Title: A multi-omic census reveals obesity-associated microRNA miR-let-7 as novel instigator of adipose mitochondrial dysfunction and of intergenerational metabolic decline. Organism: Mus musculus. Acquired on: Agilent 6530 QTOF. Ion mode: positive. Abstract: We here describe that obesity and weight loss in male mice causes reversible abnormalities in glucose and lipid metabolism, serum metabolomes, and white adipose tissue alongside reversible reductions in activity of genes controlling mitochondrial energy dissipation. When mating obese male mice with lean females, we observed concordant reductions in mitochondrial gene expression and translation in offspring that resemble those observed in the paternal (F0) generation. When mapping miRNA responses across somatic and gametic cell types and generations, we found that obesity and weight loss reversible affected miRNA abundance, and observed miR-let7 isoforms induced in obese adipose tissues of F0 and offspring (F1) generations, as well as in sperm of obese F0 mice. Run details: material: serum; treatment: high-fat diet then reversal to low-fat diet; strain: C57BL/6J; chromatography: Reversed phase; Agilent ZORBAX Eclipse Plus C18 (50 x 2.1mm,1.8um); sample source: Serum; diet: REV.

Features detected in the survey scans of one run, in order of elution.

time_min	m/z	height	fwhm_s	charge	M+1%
1.22	283.033	1.2e3	4	-	-
1.22	924.012	9.0e2	9	-	-
1.22	117.072	7.6e2	2	-	-
1.22	320.127	7.1e2	3	-	-
1.22	146.096	4.1e3	2	-	-
1.23	310.948	1.5e3	3	-	-
1.23	402.955	9.1e2	5	-	-
1.23	74.024	9.0e2	3	-	-
1.23	371.052	8.0e2	3	-	-
1.23	131.932	7.9e2	7	-	-
1.23	194.117	7.0e2	2	-	-
1.23	249.151	1.9e3	4	-	-
1.23	250.141	7.4e2	2	-	-
1.23	215.017	6.9e2	2	-	-
1.24	206.969	1.3e3	3	-	-
1.24	248.952	1.2e3	4	-	-
1.24	221.004	1.1e3	3	-	-
1.24	198.095	1.0e3	7	-	-
1.24	216.022	7.3e2	4	-	-
1.24	419.312	7.0e2	9	-	-
1.25	164.092	2.3e3	5	-	-
1.25	206.965	1.5e3	3	-	-
1.25	289.042	1.1e3	7	-	-
1.25	136.056	1.1e3	4	-	-
1.25	270.939	1.0e3	4	-	-
1.25	209.005	8.1e2	2	-	-
1.25	485.071	7.5e2	2	-	-
1.25	441.111	2.2e3	3	-	-
1.25	463.094	1.7e3	3	-	-
1.25	336.124	1.3e3	4	-	-
1.25	171.017	1.3e3	3	-	-
1.25	380.991	8.2e2	3	-	-
1.26	90.055	3.4e3	3	-	-
1.26	289.136	2.3e3	3	-	-
1.26	177.025	2.2e3	4	-	-
1.26	172.038	2.1e3	6	-	-
1.26	120.065	2.1e3	2	-	-
1.26	212.975	1.9e3	5	-	-
1.26	88.076	7.0e2	7	-	-
1.26	250.949	7.3e2	2	-	-
1.27	182.984	1.5e3	6	-	-
1.27	367.158	1.3e3	3	-	-
1.27	477.168	1.3e3	2	-	-
1.27	269.075	1.3e3	3	-	-
1.27	359.165	9.4e2	2	-	-
1.27	341.154	2.9e3	4	1	22
1.27	345.177	2.7e3	3	1	20
1.27	266.059	1.4e3	3	-	-
1.27	178.121	1.0e3	5	-	-
1.27	106.170	7.0e2	2	-	-
1.28	345.175	2.7e3	3	1	20
1.28	121.140	2.4e3	19	-	-
1.28	178.083	1.1e3	3	-	-
1.28	341.158	2.5e3	3	-	-
1.28	86.096	1.9e3	2	-	-
1.28	174.953	9.6e2	2	-	-
1.28	357.214	8.5e2	4	-	-
1.28	126.048	7.6e2	4	-	-
1.29	102.013	1.2e3	8	-	-
1.29	130.007	1.1e3	10	-	-
1.29	333.177	1.1e3	3	-	-
1.29	143.033	3.9e3	24	-	-
1.29	225.036	1.7e3	3	-	-
1.29	125.985	1.5e3	6	-	-
1.29	170.088	1.1e3	4	-	-
1.29	136.052	8.6e2	3	-	-
1.30	98.985	1.6e3	3	-	-
1.30	219.974	1.4e3	4	-	-
1.30	127.040	8.8e2	3	-	-
1.30	271.039	7.4e2	2	-	-
1.31	158.003	2.3e3	7	-	-
1.31	342.078	1.5e3	2	-	-
1.31	224.127	1.2e3	7	-	-
1.31	89.507	1.1e3	4	-	-
1.31	177.990	1.1e3	2	-	-
1.31	281.965	9.5e2	3	-	-
1.31	167.015	7.3e2	3	-	-
1.31	100.076	2.9e3	7	-	-
1.31	182.986	1.7e3	3	-	-
1.31	100.039	1.2e3	3	-	-
1.32	165.013	2.8e3	3	-	-
1.32	943.990	1.6e3	39	-	-
1.33	113.034	2.4e3	2	-	-
1.33	167.029	2.2e3	3	-	-
1.33	316.002	2.0e3	2	-	-
1.33	332.959	1.0e3	2	-	-
1.33	144.100	4.2e3	3	-	-
1.33	248.977	3.8e3	3	-	-
1.33	571.038	3.4e3	2	1	24
1.33	220.118	1.5e3	2	-	-
1.33	250.976	1.5e3	2	-	-
1.33	761.044	1.2e3	2	1	47
1.33	459.066	9.2e2	3	-	-
1.33	1005.062	8.9e2	2	-	-
1.33	124.508	6.9e2	2	-	-
1.34	390.984	3.2e3	2	1	23
1.34	359.045	3.2e3	1	-	-
1.34	549.054	3.1e3	2	-	-
1.34	337.062	2.9e3	2	-	-
1.34	286.142	2.4e3	2	-	-
1.34	294.018	2.3e3	3	-	-
1.34	397.035	2.3e3	2	-	-
1.34	281.141	1.6e3	1	-	-
1.34	268.961	1.4e3	2	-	-
1.34	152.008	7.4e2	2	-	-
1.34	587.013	7.2e2	2	-	-
1.34	157.012	3.2e3	2	-	-
1.34	375.013	1.5e3	2	-	-
1.34	282.122	1.4e3	2	-	-
1.34	177.086	1.2e3	2	-	-
1.34	141.040	1.2e3	2	-	-
1.34	309.992	1.1e3	2	-	-
1.34	247.127	1.0e3	2	-	-
1.34	924.014	1.0e3	13	-	-
1.34	379.031	1.0e3	2	-	-
1.34	541.080	9.0e2	2	-	-
1.34	633.072	8.7e2	1	-	-
1.34	232.103	8.3e2	1	-	-
1.34	565.032	8.2e2	1	-	-
1.34	127.038	7.2e2	2	-	-
1.35	275.028	3.1e3	2	-	-
1.35	198.036	3.0e3	2	-	-
1.35	310.972	2.7e3	3	-	-
1.35	443.055	1.6e3	1	-	-
1.35	299.959	1.4e3	2	-	-
1.35	190.118	1.3e3	2	-	-
1.35	258.110	1.0e3	2	-	-
1.35	387.043	9.7e2	2	-	-
1.35	418.981	9.5e2	2	-	-
1.36	176.054	1.8e3	2	-	-
1.36	500.984	1.1e3	2	-	-
1.36	427.089	1.0e3	10	-	-
1.36	148.002	7.9e2	3	-	-
1.36	578.120	3.5e3	2	-	-
1.36	600.101	1.4e3	2	-	-
1.36	167.021	1.1e3	3	-	-
1.36	96.922	9.0e2	4	-	-
1.37	303.031	2.2e3	3	-	-
1.37	143.116	1.3e3	1	-	-
1.37	166.072	1.2e3	2	-	-
1.37	160.133	3.2e3	8	-	-
1.37	279.573	2.1e3	2	-	-
1.37	142.943	2.0e3	4	-	-
1.37	164.921	1.5e3	2	-	-
1.37	121.171	1.3e3	4	-	-
1.37	247.023	1.2e3	2	-	-
1.37	195.023	8.1e2	2	-	-
1.38	181.010	3.9e3	2	-	-
1.38	233.986	2.7e3	2	-	-
1.38	61.010	2.2e3	3	-	-
1.38	176.999	1.2e3	1	-	-
1.38	174.956	1.1e3	11	-	-
1.38	227.005	9.7e2	3	-	-
1.38	273.085	3.5e3	2	-	-
1.38	63.045	2.1e3	2	-	-
1.38	311.037	1.2e3	2	-	-
1.38	140.068	1.2e3	2	-	-
1.38	158.116	1.1e3	3	-	-
1.38	339.090	9.9e2	2	-	-
1.38	257.089	8.4e2	2	-	-
1.38	185.985	8.4e2	3	-	-
1.38	246.053	8.3e2	2	-	-
1.39	172.041	3.7e3	3	-	-
1.39	98.985	2.3e3	5	-	-
1.39	126.021	1.8e3	11	-	-
1.39	45.035	1.2e3	2	-	-
1.39	119.034	1.0e3	2	-	-
1.39	200.036	1.0e3	3	-	-
1.39	133.927	7.8e2	7	-	-
1.39	144.097	2.4e3	4	-	-
1.39	258.980	1.6e3	1	-	-
1.39	472.990	1.4e3	2	-	-
1.39	74.061	1.3e3	2	-	-
1.39	206.031	1.2e3	4	-	-
1.40	131.034	1.9e3	2	-	-
1.40	186.074	1.6e3	5	-	-
1.40	405.028	1.5e3	5	-	-
1.40	356.949	1.1e3	5	-	-
1.40	570.959	1.0e3	4	-	-
1.40	202.030	7.5e2	4	-	-
1.41	665.013	3.2e3	3	1	27
1.41	238.002	1.6e3	4	-	-
1.41	344.927	9.1e2	2	-	-
1.41	170.090	8.0e2	1	-	-
1.41	784.971	7.6e2	2	-	-
1.41	686.997	7.3e2	3	-	-
1.41	274.092	3.4e3	4	-	-
1.41	212.008	2.9e3	3	-	-
1.41	431.008	2.1e3	4	-	-
1.41	156.074	2.1e3	4	-	-
1.41	408.035	1.8e3	3	-	-
1.41	444.996	1.8e3	3	-	-
1.41	645.016	1.7e3	3	-	-
1.41	43.019	1.5e3	2	-	-
1.41	466.985	1.4e3	2	-	-
1.41	879.023	1.3e3	3	-	-
1.41	491.088	1.2e3	3	-	-
1.41	888.977	1.0e3	3	-	-
1.41	376.090	9.3e2	2	-	-
1.41	673.968	7.1e2	3	-	-
1.42	469.105	3.6e3	2	1	31
1.42	175.116	3.3e3	4	-	-
1.42	111.007	2.9e3	3	-	-
1.42	351.053	2.1e3	2	1	27
1.42	136.508	2.1e3	4	-	-
1.42	623.026	1.7e3	2	1	32
1.42	548.977	1.4e3	4	-	-
1.42	659.003	1.2e3	3	-	-
1.42	436.985	1.1e3	2	-	-
1.42	680.985	9.1e2	3	-	-
1.42	520.974	8.7e2	1	-	-
1.42	894.996	7.2e2	3	-	-
1.42	459.960	7.0e2	3	-	-
1.42	423.007	3.6e3	4	-	-
1.42	252.972	3.5e3	4	-	-
1.42	460.963	3.1e3	3	-	-
1.42	637.016	2.3e3	3	1	20
1.42	674.974	2.2e3	3	1	36
1.42	158.154	2.2e3	2	-	-
1.42	243.087	1.3e3	3	-	-
1.42	227.104	1.2e3	2	-	-
1.42	335.977	1.0e3	5	-	-
1.42	328.990	1.0e3	2	-	-
1.42	68.997	1.0e3	3	-	-
1.42	258.112	8.8e2	2	-	-
1.42	415.963	7.7e2	2	-	-
1.42	446.982	7.5e2	2	-	-
1.42	254.972	7.3e2	3	-	-
1.43	114.065	4.0e3	11	-	-
1.43	193.118	3.9e3	2	-	-
1.43	42.034	1.1e3	6	-	-
1.43	272.008	1.3e3	5	-	-
1.43	185.041	7.8e2	2	-	-
1.44	128.068	9.3e2	3	-	-
1.44	242.983	8.2e2	4	-	-
1.44	148.097	4.0e3	2	-	-
1.44	126.054	3.7e3	2	-	-
1.44	170.079	3.5e3	2	-	-
1.44	411.040	9.8e2	2	-	-
1.44	522.246	8.0e2	1	-	-
1.45	341.174	3.7e3	3	-	-
1.45	198.037	3.5e3	3	-	-
1.45	511.256	2.1e3	3	2	45
1.45	96.045	1.0e3	2	-	-
1.45	335.170	1.0e3	2	-	-
1.45	130.525	9.2e2	2	-	-
1.45	176.055	1.7e3	2	-	-
1.45	397.055	1.2e3	5	-	-
1.45	80.948	7.8e2	3	-	-
1.45	341.842	7.3e2	2	-	-
1.46	121.139	3.0e3	14	1	11
1.46	166.086	2.9e3	2	-	-
1.46	172.957	2.8e3	9	-	-
1.46	174.033	1.9e3	3	-	-
1.46	158.043	1.6e3	3	-	-
1.46	89.061	9.9e2	1	-	-
1.46	178.122	9.9e2	5	-	-
1.46	127.042	6.9e2	2	-	-
1.47	202.030	1.5e3	5	-	-
1.47	174.956	7.6e2	4	-	-
1.47	291.122	2.5e3	2	-	-
1.47	134.082	2.0e3	7	-	-
1.47	174.035	1.5e3	3	-	-
1.47	673.089	1.2e3	3	-	-
1.47	689.056	1.2e3	3	-	-
1.47	386.127	1.1e3	3	-	-
1.47	161.002	8.5e2	4	-	-
1.47	185.036	8.1e2	2	-	-
1.47	420.200	7.7e2	2	-	-
1.48	657.122	4.0e3	3	1	39
1.48	182.984	2.5e3	5	-	-
1.48	151.054	8.7e2	5	-	-
1.48	415.073	8.4e2	2	-	-
1.48	233.982	7.9e2	10	-	-
1.48	651.111	4.0e3	3	1	31
1.48	319.066	3.3e3	3	-	-
1.48	355.074	2.2e3	3	-	-
1.48	275.567	2.2e3	2	-	-
1.48	139.049	1.7e3	2	-	-
1.48	177.034	1.5e3	2	-	-
1.48	298.573	1.4e3	2	-	-
1.48	296.103	1.1e3	3	-	-
1.48	711.123	1.0e3	3	-	-
1.48	735.089	9.0e2	4	-	-
1.48	90.506	7.7e2	6	-	-
1.48	231.146	7.6e2	5	-	-
1.49	126.065	3.3e3	2	-	-
1.49	326.059	2.7e3	4	2	34
1.49	242.117	2.2e3	2	-	-
1.49	334.543	1.3e3	3	-	-
1.49	625.141	8.7e2	2	-	-
1.49	538.126	8.4e2	3	-	-
1.49	733.113	7.0e2	2	-	-
1.49	241.156	2.7e3	5	-	-
1.49	156.071	1.8e3	3	-	-
1.49	679.100	1.4e3	5	-	-
1.49	666.077	1.2e3	2	-	-
1.49	341.171	8.1e2	2	-	-
1.50	339.154	2.6e3	2	-	-
1.50	197.051	1.1e3	3	-	-
1.50	669.083	1.0e3	4	-	-
1.50	242.562	7.0e2	2	-	-
1.50	190.081	1.2e3	2	-	-
1.50	290.139	8.3e2	2	-	-
1.51	110.035	2.9e3	2	-	-
1.51	199.070	1.9e3	4	-	-
1.51	631.122	1.4e3	2	-	-
1.51	281.074	1.3e3	2	-	-
1.51	297.041	9.7e2	1	-	-
1.52	229.976	2.9e3	4	-	-
1.52	260.975	2.4e3	4	-	-
1.52	348.990	1.9e3	2	-	-
1.52	303.057	1.4e3	2	-	-
1.52	91.019	1.3e3	3	-	-
1.52	271.006	1.1e3	3	-	-
1.52	133.516	9.6e2	3	-	-
1.52	375.996	9.5e2	2	-	-
1.52	303.143	7.5e2	2	-	-
1.52	190.992	7.4e2	2	-	-
1.52	337.035	7.3e2	2	-	-
1.52	197.002	1.3e3	2	-	-
1.52	325.036	1.2e3	2	-	-
1.52	214.004	1.1e3	3	-	-
1.52	200.034	1.0e3	2	-	-
1.52	348.064	8.8e2	3	-	-
1.53	240.098	1.9e3	2	-	-
1.53	283.089	1.7e3	2	-	-
1.53	214.053	1.5e3	3	-	-
1.53	103.039	1.1e3	10	-	-
1.53	214.048	1.4e3	3	-	-
1.53	139.002	8.1e2	3	-	-
1.54	169.046	1.6e3	5	-	-
1.54	167.016	1.0e3	6	-	-
1.54	163.075	8.5e2	2	-	-
1.54	215.136	7.7e2	4	-	-
1.54	223.991	7.0e2	2	-	-
1.55	120.069	1.0e3	6	-	-
1.55	419.316	8.8e2	10	-	-
1.55	175.017	1.8e3	3	-	-
1.55	118.174	7.1e2	10	-	-
1.56	156.065	1.6e3	2	-	-
1.56	213.123	1.4e3	3	-	-
1.56	206.041	1.2e3	3	-	-
1.56	344.132	1.2e3	1	-	-
1.57	123.057	1.2e3	6	-	-
1.57	134.081	1.2e3	6	-	-
1.57	102.052	9.0e2	7	-	-
1.57	185.044	7.5e2	4	-	-
1.57	126.017	1.4e3	9	-	-
1.57	151.039	9.2e2	6	-	-
1.57	265.021	7.3e2	4	-	-
1.58	131.930	2.0e3	5	-	-
1.58	127.038	8.6e2	9	-	-
1.58	227.009	7.8e2	3	-	-
1.58	123.062	7.4e2	4	-	-
1.58	109.076	7.3e2	3	-	-
1.58	388.110	3.8e3	3	2	33
1.58	159.026	1.7e3	4	-	-
1.58	775.211	1.4e3	2	-	-
1.58	224.130	1.2e3	7	-	-
1.58	194.117	1.1e3	6	-	-
1.58	154.973	7.7e2	5	-	-
1.59	174.955	1.1e3	7	-	-
1.59	243.085	4.2e3	2	-	-
1.60	208.154	3.5e3	2	1	16
1.60	331.168	2.7e3	2	2	37
1.60	136.048	1.5e3	6	-	-
1.60	116.105	1.2e3	3	-	-
1.60	198.105	1.0e3	3	-	-
1.60	387.015	9.6e2	3	-	-
1.60	402.125	7.8e2	3	-	-
1.60	114.057	3.7e3	1	-	-
1.60	325.020	1.7e3	3	-	-
1.60	283.031	1.7e3	2	-	-
1.60	345.003	1.5e3	3	-	-
1.60	379.076	1.4e3	2	-	-
1.60	533.109	1.4e3	1	-	-
1.60	511.126	1.3e3	2	-	-
1.60	513.107	1.3e3	3	-	-
1.60	329.030	1.2e3	3	-	-
1.60	167.013	1.2e3	2	-	-
1.60	661.326	1.1e3	2	-	-
1.60	198.100	9.5e2	3	-	-
1.60	184.983	7.5e2	4	-	-
1.60	287.045	7.4e2	3	-	-
1.60	188.037	7.3e2	3	-	-
1.61	162.528	1.6e3	3	-	-
1.61	133.052	1.5e3	3	-	-
1.61	334.973	1.5e3	2	-	-
1.61	289.043	1.3e3	3	-	-
1.61	180.100	1.0e3	2	-	-
1.61	280.995	7.2e2	3	-	-
1.61	306.153	7.0e2	2	-	-
1.61	122.963	9.6e2	9	-	-
1.61	106.050	7.2e2	11	-	-
1.62	212.053	2.9e3	3	1	16
1.62	104.108	1.5e3	3	-	-
1.62	105.054	1.4e3	3	-	-
1.62	345.132	9.4e2	2	-	-
1.62	270.132	8.5e2	2	-	-
